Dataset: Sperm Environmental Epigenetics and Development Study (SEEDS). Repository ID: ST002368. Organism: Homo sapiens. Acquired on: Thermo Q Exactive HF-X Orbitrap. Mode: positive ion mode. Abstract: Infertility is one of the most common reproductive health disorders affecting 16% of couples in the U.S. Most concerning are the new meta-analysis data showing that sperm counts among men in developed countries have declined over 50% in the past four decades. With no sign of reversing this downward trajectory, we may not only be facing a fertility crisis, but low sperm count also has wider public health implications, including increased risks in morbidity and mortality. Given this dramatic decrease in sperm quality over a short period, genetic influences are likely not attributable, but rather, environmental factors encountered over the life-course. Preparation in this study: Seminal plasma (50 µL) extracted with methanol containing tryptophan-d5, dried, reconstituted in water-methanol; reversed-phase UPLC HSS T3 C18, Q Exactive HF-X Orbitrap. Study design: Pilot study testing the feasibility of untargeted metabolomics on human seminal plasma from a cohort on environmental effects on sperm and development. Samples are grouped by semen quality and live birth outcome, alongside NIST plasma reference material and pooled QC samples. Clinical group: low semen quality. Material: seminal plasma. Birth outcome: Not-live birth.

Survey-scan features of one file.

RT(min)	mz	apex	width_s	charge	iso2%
0.49	216.9507	9.2e6	4	1	-
0.49	87.9936	8.7e6	4	-	-
0.49	162.9915	8.6e6	5	-	-
0.49	106.9633	8.5e6	5	-	-
0.49	143.0913	8.2e6	5	-	-
0.49	138.9915	7.2e6	4	-	-
0.49	258.8916	6.5e6	4	-	-
0.49	145.6075	6.3e6	6	-	-
0.49	147.0716	6.1e6	4	-	-
0.49	166.9864	5.4e6	5	-	-
0.49	157.0944	5.1e6	3	-	-
0.49	347.2652	4.9e6	8	1	-
0.49	156.1259	4.4e6	7	-	-
0.49	124.9739	4.3e6	5	-	-
0.49	133.9991	4.1e6	4	-	-
0.49	89.9625	3.8e6	5	-	-
0.49	114.9877	3.5e6	4	-	-
0.49	138.1259	2.9e6	6	-	-
0.49	144.9922	2.7e6	6	-	-
0.49	188.9549	2.5e6	4	-	-
0.49	329.2546	2.2e6	8	-	-
0.49	149.5975	2.2e6	4	-	-
0.49	174.9915	2.1e6	4	-	-
0.49	154.6127	2.1e6	6	-	-
0.49	153.0068	1.9e6	8	-	-
0.49	179.0228	1.8e6	4	-	-
0.49	159.6287	1.8e6	6	-	-
0.49	107.9731	1.8e6	7	-	-
0.49	259.2492	1.8e6	6	-	-
0.49	120.9782	1.4e6	7	-	-
0.49	163.0026	1.1e6	6	-	-
0.49	175.9768	1.1e6	7	-	-
0.49	194.6496	9.7e5	6	-	-
0.49	241.9178	8.4e5	6	-	-
0.49	155.1544	8.4e5	6	-	-
0.49	193.0021	7.8e5	6	-	-
0.49	290.2073	7.7e5	6	-	-
0.49	186.0762	6.6e5	7	-	-
0.50	234.1449	2.5e7	3	-	-
0.50	101.5631	2.4e7	3	-	-
